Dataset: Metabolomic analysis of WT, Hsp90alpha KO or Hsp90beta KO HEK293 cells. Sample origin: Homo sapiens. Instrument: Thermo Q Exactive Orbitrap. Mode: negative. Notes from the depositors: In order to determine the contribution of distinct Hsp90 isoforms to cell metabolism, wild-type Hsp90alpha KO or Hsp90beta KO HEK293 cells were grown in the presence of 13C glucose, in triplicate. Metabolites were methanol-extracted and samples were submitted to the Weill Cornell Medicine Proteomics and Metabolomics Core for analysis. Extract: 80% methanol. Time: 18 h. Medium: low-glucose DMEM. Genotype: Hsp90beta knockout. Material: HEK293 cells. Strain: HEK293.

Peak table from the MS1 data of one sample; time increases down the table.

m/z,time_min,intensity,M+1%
299.105,9.61,6.5e4,-
780.387,9.61,4.8e4,-
284.110,9.61,4.5e4,-
561.220,9.61,3.7e4,-
88.012,9.61,3.4e4,-
545.253,9.63,1.6e5,16
430.148,9.63,1.3e5,-
169.062,9.63,6.5e4,-
807.405,9.63,5.4e4,-
189.088,9.63,4.1e4,-
172.062,9.63,4.0e4,-
183.102,9.63,3.3e4,-
168.036,9.65,1.4e5,-
88.043,9.65,1.3e5,-
262.129,9.65,5.1e4,-
211.301,9.65,4.6e4,-
654.346,9.67,4.5e5,24
131.059,9.67,2.9e5,-
523.270,9.67,2.3e5,21
212.024,9.67,9.4e4,-
166.062,9.67,5.2e4,-
911.461,9.67,5.0e4,-
173.118,9.67,4.0e4,-
155.035,9.67,3.6e4,-
135.030,9.69,5.6e5,-
785.423,9.69,3.3e5,28
916.499,9.69,1.4e5,34
676.331,9.69,1.3e5,27
690.326,9.69,9.9e4,33
142.015,9.69,5.9e4,-
220.082,9.69,5.7e4,-
311.109,9.69,4.3e4,-
95.698,9.69,3.4e4,-
166.039,9.71,3.8e5,-
559.250,9.71,8.3e4,-
170.046,9.71,5.2e4,-
150.020,9.71,4.3e4,-
114.003,9.71,4.0e4,-
186.902,9.71,3.7e4,-
81.267,9.71,3.7e4,-
130.101,9.71,3.3e4,-
107.630,9.73,5.1e4,-
213.150,9.73,3.3e4,-
297.108,9.75,2.2e5,-
317.129,9.75,9.7e4,-
362.103,9.75,8.7e4,-
418.137,9.75,7.5e4,-
328.125,9.75,6.6e4,-
300.130,9.75,6.5e4,-
402.159,9.75,5.0e4,-
167.035,9.75,4.2e4,-
173.045,9.75,4.2e4,-
306.149,9.75,3.9e4,-
222.098,9.75,3.6e4,-
118.043,9.77,2.8e5,-
154.054,9.77,1.5e5,-
642.334,9.77,1.5e5,-
773.411,9.77,9.2e4,-
154.051,9.77,7.3e4,-
179.046,9.77,6.9e4,-
533.241,9.77,6.6e4,-
165.051,9.77,5.4e4,-
234.158,9.77,4.3e4,-
348.139,9.77,4.1e4,-
135.020,9.77,3.8e4,-
306.139,9.79,2.5e5,-
162.041,9.79,1.2e5,-
285.131,9.79,1.1e5,-
664.316,9.79,8.9e4,-
304.152,9.79,7.7e4,-
347.088,9.79,6.0e4,-
192.079,9.79,5.4e4,-
113.989,9.79,4.3e4,-
380.190,9.81,3.8e5,-
237.109,9.81,2.9e5,-
375.154,9.81,1.9e5,-
136.051,9.81,1.7e5,-
273.120,9.81,1.7e5,-
93.335,9.81,1.2e5,-
424.154,9.81,1.2e5,-
228.039,9.81,1.1e5,-
416.201,9.81,1.0e5,-
287.076,9.81,9.9e4,-
115.051,9.81,9.4e4,-
128.055,9.81,8.7e4,-
678.348,9.81,7.7e4,-
126.905,9.81,7.4e4,-
188.068,9.81,6.4e4,-
329.040,9.81,5.0e4,-
309.132,9.83,4.8e5,16
119.048,9.83,4.3e5,-
113.024,9.83,2.7e5,-
149.055,9.83,2.7e5,-
121.039,9.83,9.2e4,-
250.021,9.83,8.3e4,-
259.005,9.83,8.0e4,-
390.148,9.83,6.9e4,-
110.072,9.83,6.6e4,-
261.067,9.83,6.5e4,-
290.088,9.83,6.3e4,-
211.061,9.83,5.4e4,-
167.066,9.85,4.0e5,-
239.077,9.85,2.9e5,-
154.056,9.85,2.6e5,-
154.087,9.85,2.3e5,-
184.073,9.85,1.9e5,-
118.017,9.85,1.8e5,-
412.142,9.85,1.4e5,-
321.113,9.85,1.2e5,-
406.125,9.85,1.2e5,-
237.124,9.85,1.2e5,-
335.077,9.85,1.0e5,-
71.014,9.85,9.0e4,-
89.037,9.85,7.9e4,-
149.024,9.85,7.7e4,-
275.065,9.85,7.3e4,-
166.497,9.85,6.9e4,-
162.077,9.85,6.7e4,-
268.104,9.85,6.0e4,-
231.082,9.85,5.9e4,-
460.165,9.85,5.8e4,-
155.059,9.86,3.4e5,7
118.045,9.86,3.3e5,-
331.113,9.86,3.0e5,-
161.045,9.86,2.4e5,-
105.038,9.86,2.4e5,-
118.057,9.86,2.4e5,-
154.069,9.86,2.2e5,-
202.083,9.86,2.1e5,-
274.124,9.86,1.7e5,-
118.058,9.86,1.6e5,-
288.056,9.86,1.3e5,-
339.142,9.86,1.1e5,-
276.040,9.86,1.0e5,-
394.114,9.86,8.3e4,-
325.127,9.86,6.9e4,-
154.028,9.86,6.9e4,-
141.047,9.86,6.5e4,-
215.092,9.86,6.3e4,-
329.138,9.86,5.3e4,-
270.003,9.86,5.2e4,-
153.019,9.86,5.1e4,-
187.072,9.86,5.0e4,-
123.048,9.88,3.5e5,-
176.009,9.88,3.0e5,-
156.066,9.88,2.2e5,-
212.021,9.88,1.9e5,-
154.067,9.88,1.4e5,-
110.036,9.88,1.3e5,-
170.043,9.88,1.1e5,-
242.052,9.88,8.9e4,-
203.029,9.88,7.2e4,-
400.131,9.88,6.2e4,-
178.072,9.88,5.8e4,-
214.018,9.88,5.5e4,-
225.062,9.88,5.3e4,-
229.080,9.88,4.9e4,-
411.165,9.88,4.9e4,-
172.062,9.88,4.3e4,-
88.038,9.90,1.1e5,-
239.040,9.90,8.9e4,-
238.010,9.90,8.1e4,-
216.028,9.90,8.0e4,-
274.021,9.90,7.4e4,-
290.062,9.90,5.2e4,-
88.044,9.90,5.0e4,-
319.099,9.90,4.9e4,-
252.039,9.90,4.7e4,-
71.761,9.90,4.3e4,-
229.378,9.90,3.8e4,-
292.069,9.92,1.9e5,-
386.083,9.92,1.4e5,-
236.065,9.92,1.2e5,-
398.094,9.92,1.0e5,-
178.006,9.92,9.5e4,-
370.151,9.92,7.6e4,-
289.059,9.92,6.9e4,-
138.031,9.92,6.3e4,-
141.056,9.92,5.6e4,-
402.104,9.92,5.3e4,-
126.056,9.92,5.0e4,-
507.182,9.92,5.0e4,-
169.025,9.92,4.5e4,-
249.052,9.94,3.9e5,-
261.063,9.94,3.6e5,-
285.064,9.94,2.4e5,-
191.067,9.94,2.0e5,-
221.025,9.94,1.0e5,-
144.078,9.94,7.7e4,-
422.094,9.94,7.0e4,-
283.053,9.94,6.8e4,-
94.030,9.94,5.9e4,-
239.082,9.94,5.3e4,-
122.033,9.94,5.3e4,-
227.971,9.94,4.0e4,-
260.062,9.94,3.9e4,-
121.031,9.94,3.8e4,-
97.029,9.94,3.5e4,-
144.111,9.94,3.5e4,-
277.086,9.94,3.4e4,-
